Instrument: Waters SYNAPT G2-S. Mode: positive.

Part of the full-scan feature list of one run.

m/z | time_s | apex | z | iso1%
231.254 | 654 | 3.1e2 | - | -
629.394 | 654 | 2.2e2 | - | -
460.488 | 654 | 1.9e2 | - | -
694.431 | 659 | 3.0e2 | - | -
635.468 | 659 | 2.8e2 | - | -
286.314 | 659 | 1.9e2 | - | -
789.650 | 659 | 1.9e2 | - | -
1059.325 | 659 | 1.3e2 | - | -
429.091 | 661 | 2.6e2 | - | -
149.084 | 661 | 2.3e2 | - | -
679.496 | 661 | 2.1e2 | - | -
661.369 | 661 | 2.0e2 | - | -
650.917 | 663 | 1.9e2 | - | -
365.163 | 664 | 3.0e2 | - | -
760.478 | 664 | 2.3e2 | - | -
119.091 | 664 | 2.2e2 | - | -
178.111 | 664 | 1.9e2 | - | -
210.127 | 664 | 1.7e2 | - | -
316.843 | 664 | 1.7e2 | - | -
613.191 | 666 | 2.6e2 | - | -
738.460 | 666 | 2.5e2 | 2 | 69
415.043 | 666 | 2.5e2 | - | -
158.098 | 666 | 1.5e2 | - | -
163.100 | 669 | 3.0e2 | - | -
810.574 | 669 | 2.6e2 | - | -
479.281 | 669 | 2.4e2 | - | -
591.439 | 669 | 2.1e2 | - | -
122.072 | 669 | 2.1e2 | - | -
476.318 | 671 | 2.7e2 | - | -
233.079 | 671 | 2.3e2 | - | -
704.904 | 671 | 1.1e2 | - | -
487.798 | 673 | 2.7e2 | - | -
289.225 | 673 | 2.7e2 | - | -
324.257 | 673 | 1.7e2 | - | -
166.088 | 673 | 1.4e2 | - | -
693.194 | 675 | 2.5e2 | - | -
100.113 | 675 | 1.9e2 | - | -
1128.327 | 677 | 2.6e2 | - | -
540.340 | 677 | 2.6e2 | - | -
608.393 | 679 | 2.4e2 | - | -
345.291 | 679 | 1.8e2 | - | -
497.243 | 682 | 2.9e2 | - | -
356.076 | 682 | 2.1e2 | - | -
635.465 | 682 | 2.0e2 | - | -
234.836 | 682 | 1.9e2 | - | -
368.431 | 682 | 1.5e2 | - | -
430.097 | 686 | 3.0e2 | - | -
360.295 | 686 | 2.4e2 | - | -
608.397 | 686 | 2.1e2 | - | -
753.246 | 686 | 1.7e2 | - | -
139.099 | 686 | 1.5e2 | - | -
151.100 | 688 | 2.9e2 | - | -
317.256 | 688 | 2.7e2 | - | -
283.177 | 688 | 2.5e2 | - | -
457.271 | 688 | 2.4e2 | - | -
620.384 | 688 | 2.2e2 | - | -
103.957 | 688 | 1.9e2 | - | -
129.104 | 688 | 1.9e2 | - | -
509.811 | 690 | 2.7e2 | - | -
132.104 | 690 | 2.3e2 | - | -
616.843 | 690 | 2.3e2 | - | -
202.221 | 690 | 1.2e2 | - | -
652.419 | 691 | 2.4e2 | - | -
1059.314 | 691 | 2.4e2 | - | -
261.135 | 694 | 2.8e2 | - | -
437.212 | 694 | 2.1e2 | - | -
572.817 | 694 | 2.1e2 | - | -
289.224 | 696 | 2.6e2 | - | -
158.098 | 696 | 2.1e2 | - | -
501.292 | 698 | 2.9e2 | - | -
85.029 | 698 | 2.8e2 | - | -
415.261 | 698 | 2.8e2 | - | -
660.865 | 698 | 2.7e2 | - | -
397.300 | 698 | 2.3e2 | - | -
458.357 | 698 | 1.8e2 | - | -
284.264 | 698 | 1.7e2 | - | -
93.046 | 700 | 2.4e2 | - | -
198.879 | 700 | 1.5e2 | - | -
138.057 | 701 | 2.7e2 | - | -
165.133 | 701 | 2.0e2 | - | -
558.428 | 701 | 1.8e2 | - | -
171.151 | 703 | 2.8e2 | - | -
518.323 | 703 | 2.1e2 | - | -
553.843 | 705 | 2.3e2 | - | -
598.368 | 705 | 2.1e2 | - | -
584.867 | 708 | 3.1e2 | - | -
620.380 | 708 | 2.9e2 | - | -
652.425 | 708 | 2.0e2 | - | -
516.309 | 708 | 1.6e2 | - | -
562.851 | 709 | 2.7e2 | - | -
335.347 | 709 | 2.6e2 | - | -
214.853 | 709 | 2.4e2 | - | -
435.258 | 709 | 2.0e2 | - | -
365.330 | 711 | 3.0e2 | - | -
373.320 | 711 | 2.3e2 | - | -
164.932 | 711 | 2.0e2 | - | -
1132.332 | 711 | 1.8e2 | - | -
457.274 | 713 | 1.9e2 | - | -
228.273 | 713 | 1.5e2 | - | -
119.091 | 715 | 2.6e2 | - | -
349.335 | 715 | 2.5e2 | - | -
388.257 | 715 | 1.7e2 | - | -
810.572 | 715 | 1.4e2 | - | -
554.341 | 716 | 3.0e2 | - | -
538.169 | 716 | 2.3e2 | - | -
341.024 | 720 | 2.9e2 | - | -
89.060 | 720 | 2.7e2 | - | -
439.214 | 720 | 2.2e2 | - | -
1057.331 | 721 | 2.0e2 | - | -
533.348 | 721 | 1.8e2 | - | -
174.899 | 723 | 2.5e2 | - | -
330.322 | 724 | 3.1e2 | - | -
699.420 | 724 | 3.1e2 | - | -
233.081 | 724 | 3.0e2 | - | -
760.473 | 724 | 2.6e2 | - | -
187.149 | 724 | 2.5e2 | - | -
241.238 | 724 | 1.8e2 | - | -
767.559 | 724 | 1.6e2 | - | -
429.242 | 726 | 1.9e2 | - | -
947.302 | 726 | 1.8e2 | - | -
523.310 | 728 | 3.2e2 | - | -
660.871 | 728 | 3.0e2 | - | -
738.964 | 728 | 2.8e2 | - | -
415.044 | 728 | 2.7e2 | - | -
503.115 | 728 | 2.1e2 | - | -
319.290 | 728 | 1.8e2 | - | -
817.682 | 733 | 2.0e2 | - | -
138.104 | 733 | 2.0e2 | - | -
547.414 | 733 | 1.9e2 | - | -
585.292 | 733 | 1.8e2 | - | -
664.409 | 734 | 2.1e2 | - | -
371.333 | 734 | 1.7e2 | - | -
198.878 | 736 | 3.0e2 | - | -
365.328 | 736 | 1.8e2 | - | -
673.425 | 738 | 3.1e2 | - | -
129.104 | 738 | 2.5e2 | - | -
376.363 | 738 | 1.7e2 | - | -
381.085 | 740 | 3.0e2 | - | -
197.132 | 740 | 2.4e2 | - | -
373.320 | 742 | 3.0e2 | - | -
564.370 | 742 | 2.7e2 | - | -
178.876 | 742 | 2.7e2 | - | -
760.479 | 742 | 2.4e2 | - | -
651.410 | 742 | 2.4e2 | - | -
642.395 | 745 | 3.0e2 | - | -
591.439 | 745 | 2.5e2 | - | -
554.337 | 745 | 2.4e2 | - | -
182.118 | 745 | 1.9e2 | - | -
608.383 | 746 | 1.9e2 | - | -
70.066 | 748 | 1.6e2 | - | -
459.285 | 748 | 1.5e2 | - | -
617.348 | 750 | 2.1e2 | - | -
174.900 | 750 | 1.9e2 | - | -
457.309 | 752 | 3.0e2 | - | -
177.130 | 752 | 2.6e2 | - | -
158.099 | 752 | 1.9e2 | - | -
233.081 | 753 | 2.3e2 | - | -
122.072 | 753 | 1.8e2 | - | -
564.305 | 755 | 3.1e2 | - | -
457.275 | 755 | 2.5e2 | - | -
701.423 | 755 | 2.1e2 | - | -
296.071 | 755 | 1.9e2 | - | -
341.024 | 759 | 3.0e2 | - | -
760.467 | 759 | 2.7e2 | - | -
649.393 | 759 | 2.0e2 | - | -
910.275 | 761 | 3.0e2 | - | -
683.388 | 761 | 2.6e2 | - | -
501.299 | 761 | 2.6e2 | - | -
210.127 | 761 | 2.3e2 | - | -
138.057 | 763 | 3.1e2 | - | -
321.303 | 763 | 3.0e2 | - | -
723.519 | 763 | 2.9e2 | - | -
218.143 | 763 | 2.8e2 | - | -
652.424 | 763 | 2.4e2 | - | -
671.336 | 763 | 2.2e2 | - | -
837.255 | 763 | 2.2e2 | - | -
767.548 | 763 | 2.1e2 | - | -
722.530 | 763 | 1.9e2 | - | -
710.219 | 763 | 1.9e2 | - | -
732.154 | 763 | 1.7e2 | - | -
474.759 | 763 | 1.4e2 | - | -
178.126 | 765 | 2.4e2 | - | -
518.321 | 767 | 2.2e2 | - | -
1132.338 | 767 | 2.1e2 | - | -
174.898 | 769 | 2.7e2 | - | -
305.161 | 771 | 2.8e2 | - | -
694.934 | 771 | 2.7e2 | - | -
187.147 | 771 | 2.7e2 | - | -
218.863 | 771 | 2.5e2 | - | -
892.561 | 771 | 2.0e2 | - | -
810.559 | 771 | 1.7e2 | - | -
705.402 | 773 | 3.1e2 | - | -
453.218 | 773 | 3.0e2 | - | -
487.798 | 773 | 2.6e2 | - | -
605.299 | 773 | 2.6e2 | - | -
512.422 | 773 | 2.4e2 | - | -
613.192 | 773 | 2.2e2 | - | -
383.257 | 773 | 2.0e2 | - | -
452.778 | 773 | 1.6e2 | - | -
89.061 | 774 | 2.7e2 | - | -
